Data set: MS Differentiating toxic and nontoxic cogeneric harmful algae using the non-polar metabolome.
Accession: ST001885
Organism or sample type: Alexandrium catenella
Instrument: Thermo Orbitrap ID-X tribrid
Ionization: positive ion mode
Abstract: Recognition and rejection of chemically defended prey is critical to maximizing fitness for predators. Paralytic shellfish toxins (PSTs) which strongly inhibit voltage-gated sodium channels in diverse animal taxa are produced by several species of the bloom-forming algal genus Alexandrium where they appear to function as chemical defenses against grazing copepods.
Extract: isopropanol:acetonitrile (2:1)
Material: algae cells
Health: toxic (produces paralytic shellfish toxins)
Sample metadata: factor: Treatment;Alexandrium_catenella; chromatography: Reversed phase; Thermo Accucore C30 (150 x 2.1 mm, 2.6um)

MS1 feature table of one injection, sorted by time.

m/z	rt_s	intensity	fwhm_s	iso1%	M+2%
356.243	51	5.0e5	4	-	-
714.385	52	4.7e5	5	46	-
560.343	52	4.4e5	4	30	-
309.227	52	4.8e5	4	-	-
351.180	54	9.5e5	3	25	-
347.149	54	7.3e5	4	22	-
171.149	54	2.0e6	3	10	-
345.272	54	6.8e5	3	24	-
274.093	54	5.2e5	4	-	-
275.139	54	4.5e5	4	-	-
343.259	54	4.4e5	3	-	-
384.296	54	4.1e5	3	17	-
396.238	55	4.2e5	4	23	-
292.104	55	7.4e5	3	-	-
376.233	55	4.8e5	3	27	-
257.128	55	4.2e5	3	-	-
432.259	56	4.0e5	4	29	-
528.374	56	7.9e5	4	57	-
506.361	56	7.8e5	4	66	-
484.348	56	7.5e5	4	53	-
462.335	56	6.5e5	3	38	-
550.387	56	4.9e5	4	63	-
994.688	56	4.8e5	4	57	18
862.610	57	1.9e6	4	47	11
950.662	57	8.9e5	4	61	14
451.165	57	4.6e5	6	24	-
324.217	57	3.9e5	4	-	-
818.584	57	2.3e6	4	43	12
774.558	57	2.3e6	4	42	11
906.636	57	1.4e6	4	50	16
442.337	57	7.2e5	4	22	-
730.531	58	2.0e6	4	42	8
686.505	58	1.4e6	4	33	9
642.479	58	7.4e5	4	40	-
1569.075	59	7.5e5	4	90	43
619.479	59	6.1e5	4	41	-
1552.049	59	5.3e5	3	90	46
357.275	59	4.0e5	3	22	-
588.374	59	2.4e6	3	30	5
283.154	59	6.3e5	3	-	-
328.212	59	5.9e5	4	25	-
334.238	59	5.1e5	3	28	-
228.196	59	4.9e5	4	14	-
223.133	59	4.1e5	3	-	-
552.353	60	2.2e6	4	34	5
524.322	60	2.1e6	4	28	4
529.277	60	6.8e5	4	37	-
326.952	60	4.8e5	4	-	-
343.188	61	1.5e6	3	14	-
199.181	61	7.5e5	3	12	-
500.379	61	5.1e5	4	21	-
386.171	62	7.5e5	3	21	-
309.087	62	7.2e5	3	20	-
443.233	62	4.1e5	3	29	-
578.369	62	5.3e5	16	-	-
177.055	63	4.3e5	3	-	-
371.290	64	3.9e5	3	26	-
393.286	65	2.9e6	3	24	3
421.317	65	2.4e6	3	25	3
376.259	65	1.9e6	3	22	-
271.144	65	4.7e5	4	14	-
1069.716	65	4.0e5	3	69	31
1086.743	66	4.5e5	4	55	31
558.421	66	4.1e5	4	28	-
343.295	66	6.6e5	3	17	-
710.426	66	6.1e5	4	45	11
682.395	66	5.8e5	4	42	9
514.358	67	4.6e5	3	27	-
470.332	67	4.0e5	4	33	-
502.316	68	4.4e6	4	34	12
516.332	68	1.7e6	3	29	4
437.193	68	1.6e6	4	25	3
459.249	68	1.4e6	4	-	-
702.494	68	1.1e6	3	46	10
486.266	68	7.6e5	4	29	-
488.301	68	7.2e5	4	35	-
442.259	68	7.2e5	3	26	-
397.201	68	4.8e5	4	33	-
500.301	68	4.3e5	4	25	-
503.312	69	1.4e6	4	38	4
354.984	70	1.7e6	4	14	18
244.264	70	6.9e5	4	28	-
623.112	70	6.0e5	4	15	30
637.127	70	4.3e5	4	27	28
662.463	71	6.7e5	4	44	8
327.008	71	4.5e5	4	-	-
432.251	71	3.3e6	4	21	-
387.193	71	1.6e6	3	22	-
474.298	71	8.8e5	3	22	-
488.314	71	6.2e5	3	24	-
890.641	71	4.7e5	6	-	-
639.387	71	3.9e5	4	48	-
846.615	72	5.2e5	6	52	16
802.589	72	5.4e5	5	43	15
758.563	72	5.0e5	5	52	10
332.316	72	4.0e5	3	23	-
718.401	73	4.2e5	4	43	-
695.325	74	1.1e6	3	35	8
1069.716	74	5.8e5	4	57	23
217.159	74	4.5e5	3	17	-
508.327	75	3.5e6	4	29	4
724.442	76	1.3e6	6	48	11
696.411	76	6.2e5	6	41	10
361.342	76	6.3e5	4	20	-
316.285	76	4.1e5	4	17	-
372.274	78	4.8e5	3	25	-
460.327	78	4.7e5	4	24	-
697.341	79	1.3e6	3	33	7
492.353	79	6.7e5	3	-	-
304.285	79	5.4e5	9	16	-
596.437	80	5.8e5	4	24	-
720.417	80	4.9e5	4	45	-
304.300	80	1.6e6	3	23	-
508.384	80	1.0e6	4	27	-
570.319	80	8.4e5	4	30	30
464.358	80	8.3e5	4	23	-
552.411	80	7.7e5	4	28	5
542.288	80	5.4e5	4	26	33
958.552	80	4.6e5	4	58	16
420.332	80	4.5e5	4	24	-
448.363	80	4.1e5	4	27	-
510.343	81	5.6e5	3	32	-
492.353	85	3.3e6	3	29	4
458.288	85	5.8e5	3	22	-
500.335	85	3.9e5	3	19	-
556.348	86	3.5e6	3	33	5
349.237	86	2.7e6	3	25	2
1043.555	86	9.5e5	3	67	23
493.280	86	6.9e5	4	35	6
257.190	86	9.1e5	4	19	-
511.290	86	7.9e5	3	29	-
1053.722	87	1.1e6	4	62	24
354.984	87	9.3e5	3	9	21
664.385	87	6.4e5	4	38	10
629.347	87	4.3e5	6	43	-
692.416	87	1.8e6	5	49	12
637.229	87	5.3e5	3	43	-
542.390	88	3.9e5	3	28	-
498.364	89	4.4e5	3	25	-
371.327	89	3.9e5	3	31	-
506.369	90	2.7e6	3	28	3
718.401	90	2.1e6	3	42	10
724.442	90	7.9e5	6	57	-
536.358	91	1.8e6	4	32	5
388.212	92	1.0e6	3	25	-
535.288	92	9.3e5	3	26	-
351.253	92	6.4e5	4	20	-
558.364	92	5.4e5	3	30	-
752.473	92	4.9e5	5	51	-
530.332	93	2.7e6	4	29	5
512.358	93	6.1e5	3	36	-
267.172	93	5.4e5	3	15	-
562.359	95	1.3e6	3	32	9
923.678	95	1.2e6	3	53	-
945.660	95	6.4e5	2	58	23
646.326	95	5.4e5	3	36	-
476.358	96	2.0e6	3	27	-
332.331	96	1.4e6	3	21	-
316.321	97	3.1e6	3	18	-
692.416	97	7.5e5	5	45	-
584.356	97	4.8e5	3	25	-
546.364	98	1.6e6	5	27	6
1053.722	98	1.3e6	4	70	30
442.353	98	5.8e5	3	-	-
972.647	98	4.7e5	4	66	22
495.340	98	4.3e5	3	61	-
386.290	98	3.0e6	3	21	-
928.621	98	1.2e6	3	52	13
428.337	98	1.1e6	3	25	-
708.411	98	8.3e5	3	41	10
473.327	98	6.6e5	3	49	-
309.206	98	5.7e5	3	20	-
574.395	98	5.3e5	3	-	-
337.237	98	4.3e5	3	16	-
341.232	98	3.9e5	3	24	-
884.594	99	2.0e6	3	52	15
472.340	99	5.4e5	3	25	-
451.314	99	4.3e5	3	57	-
840.568	100	3.9e6	3	48	12
421.233	100	1.3e6	3	23	-
150.027	100	4.5e5	2	-	-
205.086	101	1.6e6	4	13	-
301.141	101	1.6e6	3	18	-
324.217	101	4.4e5	4	21	-
713.445	101	4.3e5	3	-	-
354.984	101	2.3e6	3	8	15
704.516	101	5.2e5	4	35	-
648.468	102	4.1e5	3	33	-
616.463	102	2.3e6	3	34	5
660.489	102	1.1e6	3	37	-
584.356	103	2.6e6	3	34	8
604.442	103	4.9e5	3	36	-
568.339	103	4.2e5	3	34	18
556.348	103	3.8e6	3	27	6
560.416	103	8.2e5	3	37	-
493.314	103	6.4e5	3	19	-
377.269	103	4.8e5	3	27	-
444.332	104	2.9e6	4	28	-
561.304	104	1.1e6	3	15	-
516.389	104	9.5e5	3	32	6
512.416	104	8.7e5	4	27	15
428.337	104	6.6e5	3	24	-
646.395	104	5.8e5	6	42	-
467.302	104	5.1e5	3	29	-
584.379	104	5.1e5	3	31	-
508.447	104	4.2e5	3	45	-
468.389	105	3.1e6	3	28	5
445.314	105	9.3e5	3	25	-
495.333	105	9.3e5	3	42	-
472.363	105	8.7e5	3	42	-
598.395	105	8.6e5	6	-	-
400.306	105	7.9e5	3	17	-
423.332	105	7.2e5	3	22	-
379.305	105	4.1e6	3	18	-
401.287	105	1.6e6	3	24	-
466.410	105	8.4e5	3	24	-
452.395	105	4.8e5	3	-	-
291.253	106	4.1e6	3	20	-
325.358	106	3.3e6	3	20	2
308.280	106	1.7e6	3	21	-
357.261	106	1.3e6	3	16	-
422.384	106	1.2e6	3	29	-
313.235	106	6.6e5	3	19	-
560.380	106	4.9e5	8	30	-
752.473	106	4.5e5	5	45	-
378.358	106	4.2e5	3	-	-
692.416	107	1.8e6	7	51	13
708.411	108	1.1e6	7	43	9
664.385	108	8.9e5	9	42	13
680.379	108	4.9e5	8	50	-
476.358	108	4.7e5	3	-	-
709.356	108	3.9e5	5	-	-
544.363	109	1.2e6	3	36	-
524.361	109	5.7e5	3	54	-
298.274	109	5.0e5	6	-	-
746.526	109	4.9e5	3	46	-
546.374	109	4.7e5	3	72	-
1030.688	109	4.4e5	3	55	20
702.500	110	8.3e5	3	39	-
986.662	110	6.9e5	3	46	16
502.348	110	6.7e5	3	47	-
698.426	110	4.5e5	7	-	-
658.474	111	1.4e6	3	35	10
326.378	111	5.3e5	3	-	-
480.335	111	5.1e5	4	46	-
564.389	111	3.9e5	3	34	-
898.610	111	1.4e6	4	48	15
448.291	111	1.3e6	3	29	-
679.276	111	1.2e6	3	36	9
942.636	111	8.5e5	4	66	20
403.233	111	4.1e5	3	-	-
614.447	112	2.2e6	3	31	6
284.331	112	2.0e6	3	21	-
854.584	112	1.9e6	4	52	13
520.384	112	7.8e5	3	-	-
343.332	112	5.6e5	5	22	-
570.421	112	3.1e6	3	28	-
810.558	112	2.5e6	3	50	9
360.362	112	5.4e5	3	-	-
554.426	112	4.3e5	4	30	-
526.395	113	2.9e6	3	27	-
766.531	113	2.7e6	4	43	12
722.505	113	2.9e6	4	44	9
482.369	113	1.6e6	4	27	-
395.277	113	4.6e5	6	26	-
614.426	113	4.2e5	6	32	-
510.400	113	4.2e5	3	42	-
620.437	113	4.0e5	3	-	-
678.479	114	3.2e6	4	39	8
641.188	114	2.8e6	3	40	15
712.442	114	2.4e6	6	39	13
512.356	114	8.0e5	3	26	-
556.442	114	7.5e5	6	-	-
600.468	114	7.4e5	6	-	-
466.374	114	5.7e5	4	19	-
534.400	114	4.9e5	3	33	-
508.447	114	4.0e5	3	35	-
626.426	114	1.2e6	3	35	5
418.353	114	6.0e5	6	30	-
422.348	114	5.3e5	3	30	-
701.246	114	4.8e5	3	51	-
634.453	115	2.9e6	3	37	7
590.426	116	2.6e6	4	33	7
438.343	116	8.9e5	6	-	-
468.389	116	7.5e5	6	22	-
424.363	116	4.7e5	7	-	-
836.552	116	4.4e5	6	-	-
800.604	116	4.3e5	8	-	-
607.183	116	3.3e6	4	43	12
546.400	116	2.5e6	4	30	5
685.251	116	1.7e6	3	45	10
625.193	116	1.0e6	3	37	14
642.220	116	6.6e5	4	35	11
581.399	116	6.5e5	4	38	-
666.220	116	4.8e5	3	47	-
360.362	117	1.6e6	3	24	-
502.374	117	1.6e6	4	35	-
391.263	117	1.3e6	3	29	-
402.358	117	1.1e6	3	24	-
760.542	117	9.1e5	3	36	8
647.175	117	7.8e5	4	37	17
1249.379	117	4.9e5	3	99	65
726.458	117	4.2e5	5	55	-
556.384	117	3.0e6	3	31	5
458.348	117	1.1e6	4	28	-
716.516	118	1.8e6	3	42	11
394.316	118	8.2e5	3	17	-
595.374	118	5.3e5	3	36	-
442.353	118	4.2e5	3	27	-
486.379	118	3.9e5	4	38	-
672.489	118	2.9e6	3	38	8
505.393	118	1.8e6	3	-	-
414.321	118	1.7e6	3	28	-
456.368	118	6.4e5	3	35	-
656.416	118	5.6e5	4	-	-
638.426	119	7.2e5	3	33	-
325.358	119	6.6e5	3	-	-
590.390	119	1.9e6	4	25	-
790.589	119	5.6e5	6	48	-
834.615	119	3.9e5	6	47	16
840.477	120	6.3e5	3	35	-
979.740	121	3.0e6	3	48	-
1001.722	121	1.5e6	3	71	-
702.536	121	1.3e6	6	37	9
746.563	121	7.7e5	7	42	12
580.343	121	5.7e5	4	41	-
672.417	121	4.6e5	3	-	-
658.510	121	1.6e6	6	30	8
652.442	121	1.3e6	4	48	16
712.463	121	9.6e5	3	49	-
963.567	122	2.7e6	3	108	-
648.891	122	2.4e6	3	20	-
1278.745	122	2.2e6	3	93	51
614.484	122	1.8e6	6	42	9
535.321	122	1.3e6	3	49	-
570.358	122	6.9e5	3	43	-
820.599	122	6.0e5	3	40	-
517.310	122	3.9e5	3	-	-
574.395	122	2.9e6	7	41	6
463.131	122	2.1e6	3	11	22
480.157	122	1.0e6	3	17	19
630.379	122	8.4e5	4	50	-
371.101	122	7.7e5	3	39	-
776.573	122	6.4e5	3	56	-
1306.776	122	6.3e5	3	75	38
173.448	122	5.7e5	7	-	-
662.447	122	5.7e5	3	45	-
445.120	122	5.6e5	3	-	-
223.064	122	5.0e5	3	-	-
297.082	122	5.0e5	3	-	-
977.583	122	4.7e5	2	140	-
1283.701	122	3.9e5	3	76	-
570.458	123	2.3e6	6	44	-
604.406	123	1.3e6	3	28	-
508.188	123	1.1e6	3	22	-
602.426	123	9.0e5	6	36	-
464.130	123	8.7e5	3	-	-
752.473	123	8.6e5	4	44	18
732.547	123	8.1e5	3	42	-
173.449	123	5.2e5	7	-	-
974.656	123	1.5e6	3	59	-
688.521	123	1.1e6	3	47	-
656.437	123	9.3e5	4	40	-
501.340	123	7.4e5	3	-	-
524.416	123	5.9e5	3	-	-
844.645	123	5.6e5	2	55	-
666.458	123	5.5e5	3	46	-
719.471	123	4.4e5	6	-	-
507.272	124	4.2e6	3	32	4
526.431	124	2.5e6	6	30	6
644.494	124	1.8e6	3	28	-
353.389	124	1.1e6	3	25	-
988.672	124	1.0e6	2	71	26
523.246	124	7.3e5	3	-	-
615.404	124	7.0e5	3	-	-
337.201	124	4.9e5	3	23	-
733.487	124	4.0e5	4	-	-
572.395	124	3.6e6	4	37	-
482.405	124	2.5e6	6	26	-
529.327	124	2.0e6	3	34	-
586.410	124	1.4e6	3	41	100
480.389	124	1.3e6	3	29	-
573.390	124	1.2e6	3	-	-
522.436	124	6.7e5	2	-	-
558.379	124	6.7e5	4	45	-
517.392	124	5.2e5	2	-	-
991.554	124	4.9e5	3	64	-
1137.627	124	4.1e5	3	74	-
600.468	125	2.1e6	3	34	-
391.263	125	1.6e6	3	21	-
377.326	125	7.0e5	6	21	-
543.343	125	7.0e5	3	33	-
422.384	125	6.4e5	6	21	-
457.314	125	6.4e5	3	24	-
556.344	125	6.0e5	4	46	-
466.410	125	5.6e5	4	25	-
333.300	125	4.5e5	7	-	-
378.358	125	4.2e5	6	22	-
385.342	125	3.9e5	3	-	-
319.334	125	3.9e5	7	-	-
